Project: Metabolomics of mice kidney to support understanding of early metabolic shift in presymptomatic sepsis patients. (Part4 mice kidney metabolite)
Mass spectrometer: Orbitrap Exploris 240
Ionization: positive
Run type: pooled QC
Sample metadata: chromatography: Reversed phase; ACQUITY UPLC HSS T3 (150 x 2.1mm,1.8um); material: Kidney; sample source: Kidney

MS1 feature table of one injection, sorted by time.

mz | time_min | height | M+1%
290.150 | 6.85 | 1.3e6 | -
557.334 | 6.85 | 1.2e6 | 26
707.423 | 6.85 | 1.2e6 | -
474.283 | 6.85 | 1.1e6 | -
644.688 | 6.85 | 1.1e6 | 109
733.712 | 6.85 | 9.7e5 | 132
832.712 | 6.85 | 7.4e5 | -
409.242 | 6.85 | 7.3e5 | -
816.955 | 6.85 | 6.1e5 | -
832.962 | 6.85 | 6.0e5 | -
302.208 | 6.85 | 5.9e5 | -
707.756 | 6.85 | 5.9e5 | -
772.383 | 6.85 | 4.3e5 | 106
430.266 | 6.85 | 4.2e5 | -
545.331 | 6.85 | 3.1e5 | -
660.142 | 6.85 | 3.1e5 | -
317.126 | 6.85 | 3.0e5 | -
515.592 | 6.85 | 2.9e5 | -
153.091 | 6.85 | 2.6e5 | -
668.364 | 6.86 | 1.0e6 | -
668.113 | 6.86 | 9.2e5 | -
656.690 | 6.86 | 8.0e5 | 89
667.862 | 6.86 | 7.1e5 | -
580.277 | 6.86 | 7.0e5 | -
653.363 | 6.86 | 6.8e5 | -
417.271 | 6.86 | 6.0e5 | -
653.565 | 6.86 | 5.7e5 | -
816.204 | 6.86 | 5.2e5 | 144
425.237 | 6.86 | 5.1e5 | -
653.765 | 6.86 | 5.0e5 | -
890.483 | 6.86 | 4.9e5 | -
871.203 | 6.86 | 4.4e5 | -
452.248 | 6.86 | 4.3e5 | -
854.762 | 6.86 | 3.8e5 | -
871.455 | 6.86 | 3.6e5 | -
795.065 | 6.86 | 3.4e5 | -
837.149 | 6.86 | 3.0e5 | -
653.166 | 6.86 | 2.4e5 | -
172.133 | 6.87 | 1.6e6 | -
683.380 | 6.87 | 1.5e6 | 71
372.190 | 6.87 | 1.3e6 | -
132.102 | 6.87 | 1.2e6 | -
342.239 | 6.87 | 9.6e5 | -
874.224 | 6.87 | 8.9e5 | 65
806.928 | 6.87 | 8.3e5 | 73
652.412 | 6.87 | 7.9e5 | -
514.335 | 6.87 | 7.8e5 | -
320.161 | 6.87 | 7.7e5 | -
226.141 | 6.87 | 7.5e5 | -
494.295 | 6.87 | 7.1e5 | -
155.107 | 6.87 | 7.0e5 | -
699.582 | 6.87 | 7.0e5 | -
699.782 | 6.87 | 6.9e5 | -
523.350 | 6.87 | 6.7e5 | 28
873.976 | 6.87 | 5.9e5 | 129
645.744 | 6.87 | 5.6e5 | -
406.755 | 6.87 | 5.3e5 | -
811.746 | 6.87 | 5.1e5 | 155
699.984 | 6.87 | 4.8e5 | -
646.145 | 6.87 | 3.5e5 | -
261.160 | 6.87 | 3.5e5 | -
794.941 | 6.87 | 3.2e5 | -
173.117 | 6.87 | 3.2e5 | -
590.358 | 6.87 | 2.5e5 | -
86.096 | 6.88 | 1.4e6 | -
807.179 | 6.88 | 7.8e5 | -
387.297 | 6.88 | 6.4e5 | -
585.385 | 6.88 | 6.3e5 | -
413.276 | 6.88 | 6.2e5 | -
703.391 | 6.88 | 6.0e5 | -
773.406 | 6.88 | 5.7e5 | 167
703.293 | 6.88 | 5.2e5 | -
781.213 | 6.88 | 5.2e5 | -
582.993 | 6.88 | 4.9e5 | 76
703.090 | 6.88 | 4.9e5 | 52
645.944 | 6.88 | 4.8e5 | -
806.677 | 6.88 | 4.5e5 | 73
892.966 | 6.88 | 3.5e5 | -
758.384 | 6.88 | 3.5e5 | -
720.634 | 6.88 | 3.0e5 | -
165.091 | 6.88 | 3.0e5 | -
766.430 | 6.88 | 2.8e5 | -
761.089 | 6.89 | 1.6e6 | 120
695.370 | 6.89 | 1.4e6 | 118
571.319 | 6.89 | 1.3e6 | 39
571.068 | 6.89 | 1.3e6 | 68
411.201 | 6.89 | 8.9e5 | -
732.937 | 6.89 | 8.8e5 | -
216.123 | 6.89 | 8.6e5 | -
373.245 | 6.89 | 7.8e5 | -
359.229 | 6.89 | 6.8e5 | -
847.945 | 6.89 | 5.7e5 | -
678.358 | 6.89 | 5.5e5 | -
703.189 | 6.89 | 5.2e5 | -
732.687 | 6.89 | 5.1e5 | 103
395.227 | 6.89 | 4.0e5 | -
678.556 | 6.89 | 4.0e5 | -
364.223 | 6.89 | 3.6e5 | -
706.386 | 6.89 | 3.5e5 | -
95.085 | 6.89 | 2.9e5 | -
847.449 | 6.89 | 2.3e5 | -
267.132 | 6.91 | 1.5e6 | -
581.325 | 6.91 | 1.2e6 | 72
200.128 | 6.91 | 1.2e6 | -
389.219 | 6.91 | 1.2e6 | -
631.003 | 6.91 | 1.1e6 | 71
708.716 | 6.91 | 1.0e6 | 83
756.398 | 6.91 | 6.6e5 | 88
596.797 | 6.91 | 6.0e5 | -
332.218 | 6.91 | 4.7e5 | -
847.693 | 6.91 | 4.1e5 | 83
338.205 | 6.91 | 3.7e5 | -
819.833 | 6.91 | 2.9e5 | -
381.211 | 6.91 | 2.8e5 | -
530.356 | 6.92 | 1.4e6 | -
331.163 | 6.92 | 1.1e6 | -
456.282 | 6.92 | 1.0e6 | -
636.312 | 6.92 | 8.6e5 | -
415.304 | 6.92 | 5.0e5 | -
348.722 | 6.92 | 4.0e5 | -
472.256 | 6.92 | 3.1e5 | -
185.165 | 6.92 | 3.1e5 | -
636.692 | 6.92 | 2.5e5 | -
614.330 | 6.93 | 2.1e6 | 31
686.723 | 6.93 | 1.7e6 | 88
650.349 | 6.93 | 1.6e6 | -
619.328 | 6.93 | 1.5e6 | 52
784.753 | 6.93 | 1.5e6 | 163
628.367 | 6.93 | 1.4e6 | -
652.828 | 6.93 | 1.3e6 | 67
72.081 | 6.93 | 7.3e5 | -
696.436 | 6.93 | 5.7e5 | -
407.229 | 6.93 | 5.2e5 | -
578.376 | 6.93 | 4.9e5 | -
283.142 | 6.93 | 4.8e5 | -
717.148 | 6.93 | 4.2e5 | -
875.476 | 6.93 | 3.9e5 | -
716.900 | 6.93 | 3.7e5 | -
753.659 | 6.93 | 3.4e5 | 116
374.229 | 6.93 | 2.8e5 | -
619.577 | 6.94 | 1.2e6 | -
537.292 | 6.94 | 1.0e6 | 88
639.364 | 6.94 | 8.4e5 | 122
342.239 | 6.94 | 6.7e5 | -
340.163 | 6.94 | 6.5e5 | -
740.412 | 6.94 | 6.1e5 | 96
747.607 | 6.94 | 5.8e5 | -
764.399 | 6.94 | 5.8e5 | 74
439.253 | 6.94 | 5.5e5 | -
753.907 | 6.94 | 5.1e5 | -
934.510 | 6.94 | 4.4e5 | -
825.434 | 6.94 | 4.4e5 | -
684.639 | 6.94 | 4.1e5 | 134
702.186 | 6.94 | 3.7e5 | -
109.101 | 6.94 | 3.3e5 | -
360.213 | 6.94 | 3.2e5 | -
842.432 | 6.94 | 2.6e5 | -
435.260 | 6.95 | 1.4e6 | 24
343.165 | 6.95 | 1.2e6 | -
276.181 | 6.95 | 1.0e6 | -
877.731 | 6.95 | 7.5e5 | -
702.585 | 6.95 | 6.6e5 | -
702.386 | 6.95 | 6.2e5 | -
877.981 | 6.95 | 5.3e5 | -
673.849 | 6.95 | 4.8e5 | -
457.243 | 6.95 | 4.6e5 | -
613.742 | 6.95 | 4.4e5 | -
227.175 | 6.95 | 4.2e5 | -
379.249 | 6.95 | 4.1e5 | -
498.804 | 6.95 | 4.1e5 | 46
934.760 | 6.95 | 2.9e5 | -
741.411 | 6.95 | 2.3e5 | -
829.896 | 6.96 | 7.1e5 | 94
394.234 | 6.96 | 3.7e5 | -
723.407 | 6.96 | 3.2e5 | -
819.432 | 6.96 | 3.1e5 | -
115.075 | 6.96 | 2.4e5 | -
794.378 | 6.97 | 1.1e6 | 86
301.152 | 6.97 | 1.1e6 | -
451.256 | 6.97 | 8.7e5 | -
473.237 | 6.97 | 6.6e5 | -
933.583 | 6.97 | 6.5e5 | -
933.641 | 6.97 | 5.1e5 | -
380.218 | 6.97 | 4.9e5 | -
729.115 | 6.97 | 4.8e5 | -
760.400 | 6.97 | 4.5e5 | -
635.357 | 6.97 | 4.1e5 | -
547.087 | 6.97 | 3.9e5 | -
530.256 | 6.97 | 3.3e5 | -
459.222 | 6.98 | 1.1e6 | -
437.241 | 6.98 | 1.1e6 | -
719.427 | 6.98 | 7.2e5 | -
933.465 | 6.98 | 4.6e5 | -
247.111 | 6.98 | 4.5e5 | -
366.203 | 6.98 | 4.4e5 | -
346.234 | 6.98 | 4.3e5 | -
408.250 | 6.98 | 3.5e5 | -
611.140 | 6.98 | 3.3e5 | -
589.983 | 6.98 | 3.2e5 | 121
826.936 | 6.99 | 1.9e6 | -
763.402 | 6.99 | 1.7e6 | -
763.172 | 6.99 | 1.5e6 | -
763.249 | 6.99 | 1.5e6 | -
826.687 | 6.99 | 1.4e6 | 132
902.020 | 6.99 | 1.2e6 | -
320.207 | 6.99 | 1.0e6 | -
311.142 | 6.99 | 1.0e6 | -
902.110 | 6.99 | 1.0e6 | -
827.184 | 6.99 | 9.9e5 | -
901.837 | 6.99 | 9.8e5 | -
901.928 | 6.99 | 9.5e5 | -
709.089 | 6.99 | 7.1e5 | -
708.803 | 6.99 | 6.7e5 | -
902.200 | 6.99 | 6.3e5 | -
708.732 | 6.99 | 5.8e5 | 74
500.345 | 6.99 | 4.5e5 | -
569.879 | 6.99 | 4.4e5 | -
141.091 | 6.99 | 3.7e5 | -
933.522 | 6.99 | 3.7e5 | -
831.432 | 6.99 | 2.8e5 | -
886.253 | 6.99 | 2.8e5 | -
573.333 | 6.99 | 2.7e5 | -
506.296 | 6.99 | 2.5e5 | -
763.326 | 7.00 | 2.0e6 | -
826.769 | 7.00 | 1.7e6 | 94
763.480 | 7.00 | 1.5e6 | -
763.556 | 7.00 | 1.2e6 | -
213.160 | 7.00 | 1.0e6 | -
174.112 | 7.00 | 8.1e5 | -
763.634 | 7.00 | 7.9e5 | -
763.709 | 7.00 | 6.9e5 | -
196.094 | 7.00 | 6.9e5 | -
826.604 | 7.00 | 6.8e5 | -
709.017 | 7.00 | 6.8e5 | -
901.748 | 7.00 | 6.6e5 | -
76.039 | 7.00 | 6.5e5 | -
708.947 | 7.00 | 6.0e5 | -
902.292 | 7.00 | 6.0e5 | -
827.269 | 7.00 | 5.3e5 | -
763.019 | 7.00 | 5.1e5 | -
736.398 | 7.00 | 5.1e5 | 43
324.190 | 7.00 | 4.8e5 | -
618.350 | 7.00 | 3.6e5 | -
901.655 | 7.00 | 3.1e5 | -
557.284 | 7.00 | 3.1e5 | -
737.064 | 7.00 | 3.0e5 | 74
724.402 | 7.00 | 2.7e5 | -
708.408 | 7.00 | 2.6e5 | -
826.517 | 7.00 | 2.5e5 | -
626.949 | 7.02 | 1.5e6 | -
772.383 | 7.02 | 1.1e6 | 93
390.740 | 7.02 | 1.1e6 | -
113.060 | 7.02 | 9.6e5 | -
352.166 | 7.02 | 9.1e5 | -
423.275 | 7.02 | 6.8e5 | -
227.212 | 7.02 | 6.1e5 | -
760.622 | 7.02 | 4.9e5 | -
728.085 | 7.02 | 4.5e5 | -
197.078 | 7.02 | 4.1e5 | -
789.430 | 7.02 | 4.0e5 | -
417.271 | 7.02 | 3.6e5 | -
753.405 | 7.02 | 2.4e5 | -
783.435 | 7.03 | 1.9e6 | 141
824.188 | 7.03 | 1.6e6 | -
736.865 | 7.03 | 1.4e6 | 84
627.551 | 7.03 | 1.4e6 | -
413.183 | 7.03 | 1.1e6 | -
391.201 | 7.03 | 1.1e6 | -
585.373 | 7.03 | 7.6e5 | -
522.792 | 7.03 | 5.5e5 | -
747.424 | 7.03 | 5.2e5 | -
747.621 | 7.03 | 4.7e5 | -
747.220 | 7.03 | 4.7e5 | -
317.125 | 7.03 | 4.0e5 | -
789.182 | 7.03 | 3.2e5 | -
801.077 | 7.03 | 3.2e5 | 109
797.415 | 7.03 | 2.6e5 | -
625.896 | 7.04 | 1.8e6 | 73
823.937 | 7.04 | 1.7e6 | 54
786.939 | 7.04 | 1.6e6 | 122
630.153 | 7.04 | 1.5e6 | -
299.140 | 7.04 | 1.3e6 | -
629.752 | 7.04 | 1.2e6 | -
364.223 | 7.04 | 1.2e6 | -
662.823 | 7.04 | 9.5e5 | -
823.687 | 7.04 | 7.8e5 | 78
445.287 | 7.04 | 6.8e5 | -
659.351 | 7.04 | 5.9e5 | -
386.205 | 7.04 | 5.2e5 | -
762.412 | 7.04 | 5.0e5 | 123
540.321 | 7.04 | 4.9e5 | -
659.551 | 7.04 | 4.9e5 | -
230.139 | 7.04 | 4.6e5 | -
525.129 | 7.04 | 4.3e5 | -
522.625 | 7.04 | 3.8e5 | 143
659.752 | 7.04 | 3.4e5 | -
636.091 | 7.04 | 3.0e5 | -
914.489 | 7.04 | 2.6e5 | -
636.341 | 7.04 | 2.6e5 | -
447.264 | 7.04 | 2.6e5 | -
629.953 | 7.05 | 1.9e6 | -
203.121 | 7.05 | 1.8e6 | -
967.518 | 7.05 | 1.3e6 | 61
967.268 | 7.05 | 1.2e6 | 85
630.354 | 7.05 | 1.1e6 | -
774.215 | 7.05 | 1.0e6 | -
187.090 | 7.05 | 7.9e5 | -
111.117 | 7.05 | 6.5e5 | -
630.554 | 7.05 | 5.7e5 | -
800.398 | 7.05 | 4.3e5 | 81
441.308 | 7.05 | 3.6e5 | -
665.694 | 7.05 | 2.5e5 | -
158.118 | 7.05 | 2.5e5 | -
774.416 | 7.06 | 9.9e5 | -
774.015 | 7.06 | 9.1e5 | -
342.239 | 7.06 | 7.0e5 | -
467.302 | 7.06 | 6.2e5 | -
967.017 | 7.06 | 5.5e5 | -
378.239 | 7.06 | 3.3e5 | -
213.110 | 7.06 | 3.0e5 | -
762.608 | 7.06 | 2.9e5 | -
741.914 | 7.06 | 2.9e5 | -
785.270 | 7.06 | 2.8e5 | -
819.657 | 7.07 | 7.0e5 | -
676.881 | 7.07 | 6.8e5 | 53
819.856 | 7.07 | 6.3e5 | -
865.678 | 7.07 | 6.2e5 | -
677.131 | 7.07 | 5.7e5 | -
325.222 | 7.07 | 4.0e5 | -
676.630 | 7.07 | 3.9e5 | -
682.882 | 7.07 | 3.9e5 | 184
673.375 | 7.07 | 2.8e5 | -
856.118 | 7.07 | 2.8e5 | 234
311.143 | 7.08 | 1.9e6 | -
721.233 | 7.08 | 1.6e6 | -
865.479 | 7.08 | 1.5e6 | -
865.277 | 7.08 | 1.5e6 | -
721.066 | 7.08 | 1.3e6 | 118
588.322 | 7.08 | 1.1e6 | 100
865.077 | 7.08 | 1.1e6 | -
721.567 | 7.08 | 1.0e6 | -
376.225 | 7.08 | 9.4e5 | -
819.456 | 7.08 | 9.1e5 | 89
602.623 | 7.08 | 8.3e5 | 95
903.430 | 7.08 | 8.0e5 | 117
683.384 | 7.08 | 7.5e5 | -
865.880 | 7.08 | 5.5e5 | -
771.150 | 7.08 | 4.6e5 | -
771.243 | 7.08 | 3.8e5 | -
723.401 | 7.08 | 3.8e5 | -
721.902 | 7.08 | 3.7e5 | -
694.890 | 7.08 | 3.4e5 | -
953.012 | 7.08 | 3.4e5 | -
819.256 | 7.08 | 3.4e5 | -
769.335 | 7.09 | 2.1e6 | 41
769.427 | 7.09 | 1.8e6 | -
769.061 | 7.09 | 1.7e6 | -
449.276 | 7.09 | 1.5e6 | 31
845.766 | 7.09 | 1.4e6 | 124
838.428 | 7.09 | 1.4e6 | 98
443.323 | 7.09 | 1.4e6 | -
939.961 | 7.09 | 1.1e6 | -
846.368 | 7.09 | 1.1e6 | 47
768.971 | 7.09 | 1.0e6 | -
506.830 | 7.09 | 1.0e6 | -
705.224 | 7.09 | 9.7e5 | -
769.517 | 7.09 | 9.5e5 | 53
939.851 | 7.09 | 8.6e5 | 86
551.958 | 7.09 | 8.6e5 | 110
705.307 | 7.09 | 8.3e5 | -
845.667 | 7.09 | 7.9e5 | -
705.057 | 7.09 | 7.6e5 | 101
756.422 | 7.09 | 7.4e5 | 86
489.315 | 7.09 | 6.9e5 | -
846.468 | 7.09 | 6.9e5 | -
705.140 | 7.09 | 6.8e5 | 88
769.608 | 7.09 | 6.7e5 | 76
504.616 | 7.09 | 6.1e5 | -
768.879 | 7.09 | 5.9e5 | -
664.331 | 7.09 | 4.8e5 | 63
851.459 | 7.09 | 4.8e5 | -
811.453 | 7.09 | 4.5e5 | -
705.559 | 7.09 | 4.4e5 | -
723.149 | 7.09 | 3.9e5 | -
848.267 | 7.09 | 3.6e5 | -
782.106 | 7.09 | 3.0e5 | 119
848.466 | 7.09 | 2.9e5 | -
847.869 | 7.09 | 2.8e5 | -
824.963 | 7.10 | 1.8e6 | 90
825.213 | 7.10 | 1.7e6 | -
771.446 | 7.10 | 1.6e6 | 84
86.096 | 7.10 | 1.5e6 | -
812.943 | 7.10 | 1.2e6 | 95
837.724 | 7.10 | 1.0e6 | -
824.711 | 7.10 | 1.0e6 | 77
837.974 | 7.10 | 7.7e5 | -
471.258 | 7.10 | 7.2e5 | -
616.388 | 7.10 | 6.8e5 | 110
939.739 | 7.10 | 6.7e5 | 143
88.021 | 7.10 | 5.7e5 | -
